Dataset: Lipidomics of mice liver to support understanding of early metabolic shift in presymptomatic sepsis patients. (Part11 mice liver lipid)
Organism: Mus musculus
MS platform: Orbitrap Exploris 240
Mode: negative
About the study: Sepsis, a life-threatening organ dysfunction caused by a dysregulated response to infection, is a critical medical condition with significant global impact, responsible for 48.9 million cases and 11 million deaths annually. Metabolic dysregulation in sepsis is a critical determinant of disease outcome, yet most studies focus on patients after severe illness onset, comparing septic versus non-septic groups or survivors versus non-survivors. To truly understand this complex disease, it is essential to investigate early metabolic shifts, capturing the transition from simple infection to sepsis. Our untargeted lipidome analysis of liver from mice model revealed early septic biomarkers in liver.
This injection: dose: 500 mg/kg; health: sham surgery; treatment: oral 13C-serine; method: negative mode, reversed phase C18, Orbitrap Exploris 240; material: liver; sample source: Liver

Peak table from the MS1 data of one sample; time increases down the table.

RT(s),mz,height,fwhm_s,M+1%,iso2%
645,804.552,7.3e4,13,-,-
647,868.606,8.2e4,14,52,-
649,235.926,2.6e5,6,-,-
649,200.859,2.2e5,4,-,-
649,217.866,2.2e5,11,-,-
649,239.949,2.0e5,7,-,-
649,225.897,1.6e5,9,-,-
649,209.834,1.4e5,10,-,-
649,352.854,8.3e4,7,-,-
649,227.796,7.0e4,3,-,-
652,221.842,3.7e5,150,-,-
652,215.868,3.4e5,18,-,-
652,229.920,1.9e5,18,-,-
652,204.974,1.7e5,153,-,-
652,261.892,1.7e5,33,-,-
652,263.889,1.0e5,40,-,-
652,776.340,9.2e4,9,41,75
652,308.907,9.2e4,154,-,-
652,764.581,8.6e4,13,57,-
652,743.139,8.0e4,9,-,-
652,223.840,7.7e4,48,-,-
653,257.819,1.6e5,155,-,-
653,465.247,8.1e4,14,-,-
653,504.135,1.2e5,19,-,-
653,802.559,9.0e4,3,-,-
654,800.497,1.9e5,11,-,-
654,840.506,1.5e5,11,49,-
654,826.501,1.1e5,10,-,-
654,874.503,9.3e4,11,-,-
654,777.474,7.6e4,6,49,-
655,940.484,3.3e5,12,53,21
655,878.513,3.0e5,13,51,25
655,252.997,1.9e5,21,-,-
655,1008.471,1.7e5,11,55,19
655,827.512,1.1e5,13,-,-
655,862.485,1.1e5,10,61,-
655,904.507,1.1e5,15,62,-
655,930.456,1.0e5,11,-,-
655,203.087,9.6e4,10,-,-
655,946.501,9.6e4,11,-,-
655,1138.431,8.3e4,11,52,24
655,1076.460,7.8e4,11,54,-
655,868.485,6.9e4,12,60,50
655,607.328,1.7e5,18,40,16
655,494.106,1.4e5,15,-,-
655,254.957,1.3e5,46,-,-
655,1070.442,1.0e5,13,-,-
656,502.138,1.8e5,20,-,-
656,818.591,1.6e5,14,60,-
656,1002.454,1.4e5,11,-,-
656,801.500,8.8e4,11,-,-
656,512.166,8.6e4,15,-,-
656,802.497,8.2e4,11,54,-
657,873.500,2.7e5,12,-,-
657,255.822,1.7e5,153,-,-
657,924.594,1.6e5,13,51,18
657,986.563,1.0e5,11,68,-
657,274.960,8.7e4,18,-,-
657,894.488,7.7e4,13,-,-
657,947.507,7.2e4,9,-,-
657,948.593,7.4e4,13,-,-
658,565.281,8.0e4,17,-,-
658,1054.551,7.3e4,11,55,-
659,341.049,3.8e5,156,13,-
659,842.531,1.0e5,9,52,-
660,750.544,4.4e5,11,47,14
661,769.557,1.4e5,14,40,-
663,207.837,4.0e5,13,-,-
663,200.859,2.2e5,3,-,-
663,231.917,1.3e5,23,-,-
663,225.798,1.1e5,3,-,-
663,218.817,9.3e4,17,-,-
663,219.892,9.3e4,13,-,-
663,230.843,7.8e4,4,-,-
665,790.596,1.3e5,18,54,19
668,1025.161,1.0e5,13,-,-
670,1026.162,1.1e5,14,100,61
673,804.554,2.6e5,12,58,22
674,844.606,8.1e4,18,-,-
675,868.607,3.4e5,13,55,-
678,200.859,2.1e5,6,-,-
683,977.153,1.8e5,11,76,69
684,743.139,1.4e5,11,70,62
684,988.047,1.1e5,9,-,-
685,986.048,7.3e4,10,70,-
694,781.558,1.8e5,13,34,-
695,840.612,8.0e4,11,-,-
697,780.554,3.4e5,14,-,-
698,200.859,9.8e4,6,-,-
701,700.528,1.2e5,14,53,12
702,844.606,3.6e5,14,60,19
704,922.513,8.2e4,11,53,22
704,860.542,1.2e5,13,59,19
706,1025.161,9.2e4,15,-,-
707,836.541,7.7e4,13,61,-
708,1026.162,8.6e4,16,93,-
710,378.858,7.0e4,123,-,-
712,200.859,1.5e5,4,-,-
716,882.622,1.5e5,13,60,-
716,818.531,1.2e5,13,-,-
718,880.502,7.3e4,12,-,-
722,803.628,2.1e5,14,53,22
722,829.644,1.5e5,14,54,-
723,249.978,1.9e5,5,-,-
723,200.859,1.5e5,3,-,-
723,239.949,1.3e5,3,-,-
723,242.898,8.1e4,61,-,-
724,776.559,1.3e5,13,46,14
724,225.897,1.1e5,3,-,-
724,305.936,6.7e4,5,-,-
724,1011.200,1.1e5,11,100,92
724,848.543,8.8e4,11,60,-
724,816.612,7.1e4,18,-,-
725,1127.170,7.6e4,9,107,-
730,200.859,2.4e5,3,-,-
730,352.854,6.8e4,4,-,-
731,806.591,2.4e5,15,49,-
732,434.872,1.4e5,151,-,-
733,1025.162,9.7e4,14,-,-
734,1026.163,1.0e5,14,87,-
743,288.936,2.7e5,184,-,-
745,249.978,2.3e5,3,-,-
745,200.859,2.0e5,3,-,-
745,239.949,1.1e5,3,-,-
745,225.798,9.1e4,5,-,-
745,352.854,7.6e4,3,-,-
749,446.846,7.1e4,26,-,-
749,752.559,9.2e4,13,-,-
749,901.597,8.9e4,15,-,-
749,1054.158,8.4e4,11,-,-
750,726.544,1.9e5,12,41,14
751,855.659,3.0e5,15,61,20
751,962.564,1.0e5,17,49,-
752,900.594,1.7e5,17,-,-
753,1046.125,2.0e5,10,65,66
753,1044.127,1.6e5,9,88,-
753,756.554,1.3e5,13,-,-
753,1056.154,8.6e4,9,62,-
753,1036.096,8.5e4,10,66,88
753,1055.157,6.9e4,11,-,-
754,822.577,6.7e4,15,52,-
756,757.558,6.9e4,12,-,-
763,249.978,2.8e5,3,-,-
763,200.859,1.4e5,3,-,-
763,239.949,1.4e5,3,-,-
764,1001.172,1.4e5,12,-,-
764,638.834,1.2e5,133,-,-
765,1081.171,2.6e5,11,85,77
765,1003.170,1.8e5,12,80,44
765,1011.201,2.1e5,12,98,90
765,1079.188,1.8e5,12,91,-
765,1028.191,8.3e4,11,89,-
766,1002.172,1.4e5,12,-,-
766,356.923,7.1e4,134,-,-
766,316.887,7.0e4,152,-,-
767,1092.059,9.7e4,9,64,58
768,794.570,3.8e5,13,52,-
769,570.846,1.6e5,159,-,-
771,768.554,8.2e4,13,46,-
771,200.859,2.6e5,3,-,-
772,205.840,3.7e5,10,-,-
772,229.920,1.6e5,5,-,-
772,231.917,1.1e5,3,-,-
772,228.846,1.0e5,7,-,-
772,218.817,9.8e4,5,-,-
772,303.939,9.2e4,14,-,-
772,220.814,9.0e4,6,-,-
772,221.889,7.3e4,5,-,-
772,239.949,1.5e5,5,-,-
773,600.513,1.3e5,13,54,37
773,627.531,8.8e4,13,-,-
774,610.541,3.0e5,13,46,13
774,249.978,3.1e5,3,11,-
774,200.859,2.8e5,3,-,-
774,225.897,1.6e5,9,-,-
774,352.854,1.5e5,5,-,-
774,225.798,1.3e5,3,-,-
774,212.911,1.2e5,7,-,-
774,230.843,8.0e4,7,-,-
778,882.622,1.1e5,16,48,-
780,502.859,1.5e5,157,-,-
780,1082.167,2.8e5,9,-,-
782,1102.089,1.4e5,7,50,52
782,1100.090,1.1e5,6,104,-
782,1092.058,9.4e4,7,61,-
782,1083.164,2.5e5,9,72,39
783,1081.169,3.5e5,8,-,-
783,1002.172,2.0e5,7,-,-
783,1001.172,1.8e5,8,-,-
784,965.195,4.4e5,8,-,-
784,967.194,4.1e5,8,56,-
784,1079.188,2.5e5,7,81,-
784,1028.192,2.2e5,7,94,83
784,875.144,1.9e5,7,74,74
784,1004.170,1.5e5,8,76,36
784,728.559,1.3e5,9,55,-
784,970.193,6.8e4,5,54,-
784,1014.200,7.7e4,7,47,-
786,1187.741,1.2e5,7,-,-
786,299.866,7.3e4,131,-,-
786,754.339,7.1e4,5,39,-
786,1208.719,6.8e4,7,-,-
787,492.109,1.4e5,10,-,-
787,1116.209,7.9e4,4,109,65
788,494.244,2.0e5,8,-,-
788,608.331,1.2e5,6,-,-
788,644.850,8.9e4,123,-,-
788,498.847,8.7e4,66,-,-
789,776.560,2.1e5,5,45,-
790,372.901,2.8e5,180,-,-
790,232.915,1.6e5,8,-,-
790,594.122,1.5e5,3,-,-
790,1143.237,3.3e5,4,61,-
790,248.900,1.7e5,159,-,-
790,294.885,1.5e5,168,-,-
790,1184.207,1.5e5,5,-,-
790,1213.156,1.4e5,6,-,-
791,1126.268,4.5e5,5,-,-
791,325.184,3.9e5,21,-,-
791,1203.133,2.9e5,4,-,-
791,1238.223,1.9e5,5,-,-
792,1198.188,4.0e5,5,97,106
792,1125.268,4.0e5,5,-,-
792,1219.216,3.8e5,5,91,81
792,1213.247,3.0e5,4,71,86
792,227.492,2.7e5,5,-,-
792,1212.257,2.2e5,5,-,-
792,1153.190,2.2e5,5,-,-
792,880.530,2.1e5,5,-,-
792,942.498,1.8e5,4,-,-
792,874.513,1.7e5,6,-,-
792,1238.138,1.7e5,5,121,96
792,440.889,3.9e5,179,-,-
792,803.106,3.9e5,4,61,-
792,893.155,3.7e5,9,71,-
792,1115.215,2.9e5,4,-,-
792,1063.136,2.4e5,5,89,64
792,1114.248,2.3e5,5,-,-
792,926.608,2.2e5,5,-,-
792,1183.204,1.6e5,6,-,-
792,1211.260,1.5e5,5,-,-
793,859.625,3.7e5,6,-,-
793,636.557,2.2e5,3,-,-
793,1061.137,1.9e5,6,101,-
793,1143.150,1.7e5,3,-,-
794,770.570,3.9e5,10,60,-
794,991.203,3.3e5,3,61,-
794,1207.716,2.0e5,5,69,-
794,1084.165,1.3e5,2,-,-
794,494.244,2.8e5,16,-,-
795,662.573,1.6e5,5,44,-
795,321.904,1.1e5,176,-,-
795,1214.156,7.1e4,18,-,-
796,820.585,2.0e5,5,67,-
796,911.646,1.5e5,5,57,-
796,502.137,1.3e5,13,-,-
797,862.557,2.6e5,4,65,-
797,1163.215,1.5e5,3,59,-
797,221.842,1.1e5,14,-,-
797,885.631,1.1e5,5,-,-
797,492.109,9.0e4,13,-,-
797,924.528,8.5e4,3,-,-
797,257.819,7.3e4,11,-,-
797,465.247,6.9e4,10,-,-
797,979.633,6.9e4,4,-,-
797,219.845,1.7e5,21,-,-
797,205.840,1.2e5,5,-,-
797,207.837,1.2e5,6,-,-
797,1292.166,1.2e5,22,-,-
797,1161.216,1.0e5,4,106,-
797,504.135,1.0e5,15,-,-
797,217.866,7.8e4,5,-,-
798,817.644,3.8e5,5,43,-
798,607.328,3.6e5,24,44,17
798,565.281,1.6e5,20,-,-
798,875.685,1.1e5,3,-,-
798,852.656,9.7e4,3,-,-
798,598.854,7.0e4,7,-,-
799,494.106,9.2e4,20,-,-
799,212.911,9.4e4,20,-,-
800,892.642,1.2e5,5,64,-
801,688.588,1.4e5,4,52,-
801,705.578,6.9e4,3,-,-
802,626.548,1.5e5,7,-,-
802,599.528,1.3e5,7,-,-
802,677.545,1.1e5,5,-,-
802,638.834,1.1e5,20,-,-
802,678.556,9.6e4,8,-,-
803,1088.156,3.8e5,5,84,97
803,609.558,2.6e5,6,52,-
803,1291.167,1.5e5,20,-,-
803,1174.195,9.9e4,6,-,-
803,1238.162,9.5e4,12,77,-
803,327.921,7.5e4,13,-,-
803,830.591,6.7e4,12,-,-
803,1219.804,2.3e5,3,-,-
803,935.109,2.0e5,4,76,68
803,846.620,1.9e5,4,-,-
803,430.860,1.1e5,7,-,-
803,395.908,9.2e4,19,-,-
803,1234.182,8.8e4,12,-,-
803,1293.161,8.6e4,18,-,-
803,467.189,7.6e4,18,-,-
803,1182.205,7.6e4,7,-,-
803,1121.209,7.2e4,7,-,-
804,1231.202,3.9e5,6,-,-
804,1152.188,2.4e5,4,-,-
804,201.071,1.8e5,5,-,-
804,1233.194,1.7e5,6,-,-
804,1180.198,1.5e5,5,-,-
804,254.957,9.2e4,20,-,-
804,530.867,8.9e4,12,-,-
804,535.289,8.2e4,13,-,-
804,227.496,7.2e4,5,-,-
805,1084.142,3.3e5,4,92,100
805,1061.139,3.2e5,5,103,-
805,828.590,2.3e5,3,34,-
805,843.659,2.1e5,5,-,-
805,846.562,1.9e5,3,-,-
805,870.561,1.5e5,5,64,-
805,792.611,1.3e5,4,49,-
805,271.007,9.9e4,22,-,-
805,866.627,9.2e4,4,-,-
805,780.824,7.4e4,6,-,-
805,215.868,7.2e4,14,-,-
805,263.889,6.8e4,13,-,-
805,1289.170,1.0e5,20,-,-
805,265.148,7.1e4,12,-,-
806,1020.222,2.3e5,3,-,-
806,955.231,2.0e5,3,53,-
807,297.153,1.1e5,12,-,-
808,692.340,3.1e5,4,26,-
808,818.627,1.3e5,4,-,-
808,634.821,6.9e4,9,-,-
808,650.867,6.8e4,10,-,-
809,614.528,1.5e5,3,-,-
809,238.932,1.4e5,20,-,-
809,436.877,1.3e5,17,-,-
809,712.837,1.2e5,7,-,-
809,316.887,6.9e4,20,-,-
809,624.557,3.4e5,4,36,-
809,893.155,3.3e5,3,87,-
809,1151.189,2.5e5,3,98,-
809,508.876,2.2e5,159,-,-
809,1035.181,1.7e5,3,-,-
809,1100.088,1.6e5,4,107,-
809,1156.185,1.5e5,7,60,-
809,896.153,1.4e5,3,-,-
809,641.547,1.0e5,4,-,-
809,1092.060,1.0e5,3,-,-
809,254.917,9.1e4,20,-,-
809,560.885,8.8e4,15,-,-
809,572.851,8.4e4,20,-,-
809,277.184,7.8e4,8,-,-
809,302.899,7.8e4,6,-,-
809,640.838,7.5e4,7,-,-
810,1037.197,2.3e5,3,72,75
810,1102.086,2.2e5,3,51,-
810,1125.176,1.8e5,4,67,57
810,692.542,1.1e5,3,-,-
810,531.883,1.0e5,5,-,-
810,374.906,9.4e4,11,-,-
810,463.896,7.8e4,8,-,-
810,650.572,7.3e4,3,-,-
810,576.863,1.9e5,110,-,-
810,306.919,1.4e5,11,-,-
810,504.864,1.2e5,14,-,-
810,204.974,9.8e4,22,-,-
810,656.812,8.2e4,8,-,-
810,234.912,7.8e4,20,-,-
810,616.224,7.0e4,7,-,-
811,804.590,2.8e5,9,50,-
811,868.643,1.6e5,5,57,-
811,598.854,7.5e4,9,-,-
812,1187.750,4.5e5,10,72,30
812,815.178,4.3e5,3,78,-
812,905.228,3.9e5,3,81,84
812,964.211,2.6e5,3,-,-
812,593.122,2.4e5,5,48,-
812,1209.731,1.9e5,4,-,-
812,744.140,1.9e5,3,-,-
812,452.922,1.0e5,13,-,-
812,362.940,1.0e5,12,-,-
813,728.559,3.2e5,6,50,-
813,370.886,9.7e4,3,-,-
814,1120.142,1.5e5,3,-,-
814,1128.179,1.3e5,3,-,-
814,893.155,3.8e5,4,-,-
815,895.153,2.7e5,3,-,-
815,492.362,1.4e5,10,-,-
815,1181.201,1.0e5,15,-,-
816,1123.608,3.5e5,4,55,-
816,1218.256,2.2e5,4,-,-
816,909.637,2.2e5,4,48,-
816,676.588,2.1e5,4,-,-
816,1297.238,1.9e5,4,-,-
816,227.496,1.4e5,5,-,-
816,1045.593,1.4e5,5,-,-
816,999.601,1.4e5,4,-,-
816,846.563,1.3e5,3,-,-
